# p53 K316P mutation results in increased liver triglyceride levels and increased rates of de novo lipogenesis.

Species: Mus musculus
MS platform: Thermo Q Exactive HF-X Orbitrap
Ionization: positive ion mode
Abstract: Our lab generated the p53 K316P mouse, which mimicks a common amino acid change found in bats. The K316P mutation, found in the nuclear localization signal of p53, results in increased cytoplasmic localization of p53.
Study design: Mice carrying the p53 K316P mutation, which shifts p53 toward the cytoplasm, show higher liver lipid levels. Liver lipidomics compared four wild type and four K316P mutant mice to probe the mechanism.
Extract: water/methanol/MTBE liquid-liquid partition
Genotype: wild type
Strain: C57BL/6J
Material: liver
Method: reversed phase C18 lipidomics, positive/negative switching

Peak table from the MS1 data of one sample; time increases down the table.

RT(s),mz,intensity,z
954,575.5749,1.1e6,-
954,1020.9350,1.0e6,-
954,1124.8269,5.9e5,-
955,866.8556,1.1e7,1
955,871.8104,6.6e6,1
955,1022.9486,1.1e6,-
955,822.8257,1.0e6,-
955,912.8768,9.1e5,-
955,1143.0634,6.5e5,-
956,1383.2355,3.2e6,1
956,1091.0323,2.8e6,1
956,715.6604,2.1e6,-
956,1117.0480,1.8e6,1
956,817.7647,1.3e6,-
956,1269.0730,1.2e6,1
958,791.7492,3.2e6,1
958,1040.9568,3.1e6,1
958,1065.0171,2.9e6,1
958,769.7111,1.1e6,-
958,1215.1065,9.4e5,-
958,650.6503,6.6e5,-
959,1193.1130,2.5e6,1
959,996.9339,2.3e6,1
959,1186.8472,1.1e6,-
959,979.9052,1.1e6,1
959,1877.0318,9.3e5,2
959,439.3785,8.4e5,-
959,1345.1024,6.4e5,-
960,689.6446,2.1e7,1
960,1014.9431,1.6e7,1
960,993.8831,5.3e6,1
960,717.6759,1.8e6,1
960,633.6182,1.7e6,1
960,1073.0219,1.6e6,1
960,1009.8558,1.6e6,1
960,1059.0052,1.4e6,1
960,1019.8986,1.4e6,1
960,697.6503,9.6e5,-
960,1833.4930,7.2e5,1
960,591.5362,7.2e5,-
960,1068.9798,6.9e5,-
962,967.8664,3.7e6,1
962,1187.0880,1.6e6,1
962,906.8880,1.4e6,1
962,983.8391,1.4e6,-
962,716.6641,1.2e6,-
962,946.8779,6.3e5,-
962,1239.1169,6.1e5,-
962,1052.7685,6.0e5,-
963,663.6289,9.0e6,1
963,1161.0743,2.5e6,1
963,1047.0049,1.4e6,1
963,579.5709,1.1e6,-
963,954.8914,1.1e6,-
963,1213.1021,8.6e5,1
963,836.5453,6.7e5,-
963,861.7868,5.8e5,-
965,936.8958,1.0e7,1
965,1529.4495,1.9e6,1
965,1165.0799,1.6e6,1
965,942.8458,1.5e6,-
965,1143.0044,1.4e6,-
965,941.8496,1.2e6,-
965,1093.9921,1.1e6,-
965,635.6332,1.1e6,-
965,681.6333,8.0e5,-
965,932.9081,7.4e5,-
965,964.7142,6.6e5,-
966,1178.0996,1.3e7,1
966,1216.0536,6.3e6,1
966,1200.0804,5.2e6,1
966,607.6029,2.8e6,1
966,1307.0907,1.9e6,1
966,1135.0591,1.1e6,1
967,1281.0735,3.3e6,1
967,1319.0913,3.0e6,1
967,888.8751,1.9e6,1
967,953.8334,1.6e6,-
967,589.5921,1.3e6,-
967,1547.3420,1.2e6,1
967,867.8163,6.6e5,-
967,914.8915,6.0e5,-
969,673.6496,9.0e6,1
969,862.8593,2.7e6,1
969,365.1057,2.7e6,-
969,1293.0746,2.7e6,1
969,646.6222,1.8e6,-
969,1028.9574,1.2e6,1
969,977.8824,1.2e6,-
969,701.6805,9.1e5,-
969,998.9482,8.3e5,-
969,1054.9720,6.3e5,-
969,809.7429,5.7e5,-
969,801.6880,5.6e5,-
970,946.9170,1.3e7,1
970,951.8717,5.0e6,1
970,972.9341,3.2e6,1
970,929.8906,2.4e6,1
970,967.8473,1.7e6,-
970,1080.9896,1.3e6,1
970,1435.2641,1.3e6,1
970,671.6339,1.1e6,-
970,1595.4966,1.1e6,1
970,955.9038,7.1e5,-
972,619.6026,2.1e7,1
972,1385.2520,3.8e6,1
972,1002.9420,3.0e6,1
972,1092.9752,2.8e6,1
972,1359.2366,2.3e6,1
972,1075.9426,1.9e6,1
972,563.5764,1.5e6,1
972,703.6605,1.1e6,-
972,1031.0149,1.1e6,1
972,678.6462,7.6e5,-
972,1391.2121,7.5e5,-
972,591.6076,7.1e5,-
972,792.7080,5.9e5,-
973,647.6339,2.4e7,1
973,1071.9088,7.3e6,1
973,793.6852,7.2e6,1
973,976.9260,4.0e6,1
973,675.6636,3.6e6,1
973,1411.2671,2.5e6,1
973,537.4464,1.9e6,1
973,836.8425,1.7e6,1
973,1087.8804,1.4e6,1
973,1297.1026,1.1e6,1
973,990.9847,1.1e6,-
973,1913.5431,8.3e5,2
973,1177.0595,7.0e5,-
973,603.6080,6.6e5,-
974,1049.9269,2.9e7,1
974,1066.9532,2.7e7,1
974,593.5870,1.4e7,1
974,920.9010,1.3e7,1
974,1151.0472,7.1e6,1
974,925.8566,6.6e6,1
974,1137.0313,5.4e6,1
974,950.9104,2.8e6,1
974,903.8756,2.3e6,1
974,941.8303,1.6e6,-
974,1004.9981,1.4e6,1
974,1119.0024,1.2e6,1
974,876.8702,1.1e6,1
976,621.6183,2.0e7,1
976,1271.0900,1.3e6,1
976,1119.0631,1.0e6,1
977,894.8864,5.0e6,1
977,649.6458,4.8e6,1
977,899.8412,2.5e6,-
977,1090.9541,1.6e6,1
977,1093.0471,1.4e6,1
977,1245.0731,1.3e6,1
977,819.7793,1.1e6,-
977,1217.1206,9.6e5,1
977,577.5910,7.1e5,-
977,915.8166,6.3e5,-
977,916.8300,5.9e5,-
979,809.5871,1.3e6,-
979,756.5542,8.5e5,-
979,850.8549,6.6e5,-
980,1569.4807,3.0e6,1
980,1191.1006,2.4e6,1
980,1069.9942,1.7e6,1
980,1322.1071,7.2e5,-
980,1871.0010,7.1e5,2
980,886.6167,6.9e5,-
980,1021.9112,6.6e5,-
980,1024.9634,5.8e5,-
981,1095.0059,7.1e6,1
981,1016.9588,5.9e6,1
981,1042.9744,3.1e6,1
981,797.7403,2.0e6,1
981,717.6760,1.5e6,1
981,1241.1345,6.0e5,1
983,689.6455,1.9e6,1
983,1145.0208,8.3e5,-
983,1215.1207,7.0e5,1
984,990.9432,9.6e6,1
984,1261.1740,4.5e6,1
984,1277.1669,3.1e6,1
984,1227.1386,1.8e6,-
984,1226.1343,1.3e6,-
984,661.6498,9.5e5,1
984,1267.1337,9.2e5,-
984,995.8982,8.9e5,1
984,934.9216,8.2e5,-
984,1243.1543,7.6e5,-
986,691.6600,2.4e6,1
986,969.8785,6.0e5,-
987,964.9273,4.5e6,1
987,1171.0376,2.1e6,1
987,1121.0217,2.0e6,1
987,635.6342,1.4e6,1
987,607.6025,7.7e5,-
987,1309.1059,6.6e5,-
987,970.8786,6.5e5,-
987,916.9081,6.3e5,-
987,1323.1162,6.0e5,-
989,1283.0944,1.5e6,-
989,1000.9651,1.1e6,1
989,1295.0904,1.0e6,1
990,1803.6426,1.8e6,1
990,1387.2673,1.7e6,1
990,1458.3570,7.0e5,-
990,399.3584,6.6e5,-
990,1439.2955,6.1e5,1
990,1826.2571,6.0e5,-
992,296.2950,1.7e6,-
992,1083.0068,1.5e6,1
992,1951.0528,1.4e6,2
992,890.8902,1.2e6,1
992,681.6323,1.2e6,-
992,1233.1432,1.1e6,1
992,944.8606,8.7e5,1
992,1030.9730,8.3e5,-
992,1361.2520,7.1e5,-
992,1008.7412,6.2e5,-
992,738.6607,6.0e5,-
993,1284.1174,1.4e7,1
993,1268.1404,1.4e7,1
993,974.9488,4.2e6,1
993,1109.0222,2.7e6,1
993,1090.0066,1.8e6,1
993,960.8947,1.8e6,-
993,1164.0825,1.6e6,-
993,343.2957,1.5e6,-
993,1413.2856,1.5e6,1
993,979.8995,1.4e6,-
993,885.8231,1.4e6,1
993,1021.9475,1.2e6,1
993,817.7577,1.2e6,1
993,613.5715,1.2e6,-
993,749.6960,1.1e6,-
993,1056.9904,1.1e6,1
993,1299.1213,1.1e6,1
993,891.8304,1.0e6,1
993,701.6814,1.0e6,-
993,985.9033,1.0e6,-
993,782.7235,9.5e5,1
993,1326.1006,9.2e5,1
993,241.2356,8.9e5,-
993,1821.2154,7.0e5,-
993,455.3881,6.0e5,-
993,1611.4441,5.6e5,-
993,1096.7941,5.6e5,-
994,647.6340,6.8e6,1
994,338.3418,5.7e6,-
994,1064.9387,1.4e6,1
994,1273.1057,1.1e6,1
994,591.6078,6.8e5,-
996,675.6653,4.6e6,1
996,1090.9532,3.0e6,1
996,953.8861,2.5e6,1
996,1175.0535,9.7e5,1
996,1004.9584,9.3e5,1
996,1908.5163,9.0e5,1
996,865.8775,5.8e5,-
997,948.9330,4.5e6,1
997,1573.4181,1.7e6,1
997,1179.0799,1.6e6,1
997,978.9411,1.1e6,1
997,931.9084,8.6e5,-
997,1909.0175,7.7e5,1
997,904.9054,5.7e5,-
999,1094.9842,5.0e6,1
999,1077.9585,4.6e6,1
999,621.6187,4.4e6,1
999,1147.0359,1.8e6,1
999,1099.9396,1.3e6,1
999,1165.0638,1.1e6,1
999,969.8639,6.1e5,-
1000,649.6502,6.3e6,1
1000,1092.9675,2.3e6,1
1000,677.6781,1.3e6,-
1000,1075.9421,8.6e5,1
1000,537.5370,7.8e5,-
1002,1066.9538,2.2e7,1
1002,793.6860,1.2e7,1
1002,1049.9273,9.6e6,1
1002,1071.9097,6.4e6,1
1002,537.4465,2.0e6,1
1002,922.9184,1.9e6,1
1002,1087.8815,1.5e6,1
1002,927.8729,1.0e6,-
1002,594.5903,6.4e5,-
1003,1151.0485,6.5e6,1
1003,1137.0325,4.9e6,1
1003,1101.9792,7.0e5,-
1003,1219.1327,6.3e5,1
1004,1097.0236,7.4e6,1
1004,1071.0081,4.2e6,1
1004,1044.9900,1.5e6,1
1004,799.7529,1.1e6,1
1004,798.7429,9.4e5,-
1006,1123.0377,1.2e7,1
1006,825.7717,3.0e6,1
1006,1127.9929,8.6e5,1
1007,1018.9734,1.8e6,1
1007,1173.0533,1.2e6,1
1010,992.9587,1.5e6,1
1012,1149.0516,1.6e6,1
1012,1199.0688,8.9e5,1
1013,1329.2367,3.6e6,1
1013,1345.2315,3.2e6,1
1013,1294.1987,1.3e6,1
1013,1312.2242,7.4e5,-
1013,1335.1950,6.9e5,-
1013,1351.1683,6.7e5,-
1016,1111.0380,2.8e6,1
1016,1944.5240,6.1e5,2
1018,1085.0210,1.6e6,1
1018,1002.9792,8.2e5,-
1018,565.5681,6.1e5,-
1019,1798.2288,2.3e6,-
1019,1177.0684,1.4e6,1
1019,1800.2357,1.3e6,1
1019,1075.9422,9.4e5,1
1019,1203.8608,9.2e5,-
1019,311.1265,8.3e5,-
1019,605.6054,5.8e5,-
1020,1092.9682,3.8e6,1
1020,1806.6589,1.6e6,1
1020,1701.2544,1.4e6,-
1020,953.8847,1.3e6,-
1020,1163.0531,1.1e6,-
1020,892.8333,8.5e5,-
1020,703.6960,8.0e5,1
1020,948.7205,6.0e5,-
1022,1314.2238,3.3e7,1
1022,1151.0475,1.5e7,1
1022,1336.1998,1.3e7,1
1022,1352.1796,1.3e7,1
1022,1137.0313,1.1e7,1
1022,793.6848,8.3e6,1
1022,240.2323,4.2e6,-
1022,1158.0707,1.4e6,1
1022,1232.1475,1.2e6,1
1022,1027.9564,1.1e6,-
1022,1164.0813,1.1e6,-
1022,1021.9451,1.0e6,1
1022,885.8211,1.0e6,-
1022,817.7575,9.8e5,-
1022,749.6949,9.4e5,-
1022,681.6324,9.0e5,-
1022,1405.1977,8.5e5,-
1022,1394.1676,7.9e5,1
1022,891.8271,7.6e5,-
1022,1091.0134,7.5e5,-
1022,613.5701,7.3e5,-
1022,918.8481,6.4e5,-
1022,1124.8258,6.3e5,-
1022,297.2984,5.9e5,-
1023,1049.9261,1.5e7,1
1023,537.4459,2.3e6,1
1023,1071.9085,2.1e6,1
1023,976.9629,1.0e6,1
1023,284.3313,9.7e5,-
1023,1176.0718,8.4e5,-
1025,649.6493,9.3e5,1
1025,1501.4108,7.2e5,-
1025,1080.7992,6.6e5,-
1026,1799.2325,2.2e6,-
1026,1871.7058,1.3e6,1
1026,1165.0667,1.0e6,1
1026,678.6831,8.9e5,-
1027,1077.9583,1.8e6,1
1027,677.6810,1.1e6,-
1027,1099.9420,1.0e6,1
1027,799.7533,7.5e5,1
1029,1125.0535,1.2e7,1
1029,1094.9843,3.7e6,1
1029,1073.0214,2.0e6,1
1029,827.7843,1.9e6,1
1029,1179.0805,1.2e6,1
1029,1130.0091,7.9e5,1
1030,782.5698,1.2e7,1
1030,806.5699,9.3e6,-
1030,759.5729,6.8e6,-
1030,780.5527,1.5e6,1
1030,826.7739,1.5e6,-
1030,835.6047,1.3e6,-
1030,1087.7996,1.1e6,-
1030,927.7415,1.0e6,-
1030,756.5544,9.7e5,-
1030,858.7591,8.2e5,-
1030,929.7571,7.7e5,-
1030,626.5223,6.5e5,-
1030,790.5372,6.1e5,-
1030,1104.9935,5.9e5,-
1030,1702.2574,5.9e5,-
1030,1545.4493,5.8e5,-
1030,647.5036,5.6e5,-
1032,1099.0378,6.8e6,1
1032,1152.0703,4.3e6,1
1032,801.7695,8.1e5,1
1032,854.8045,7.1e5,-
1033,1047.0050,5.8e5,1
1035,1277.1669,8.4e5,1
1036,1020.9896,7.6e5,1
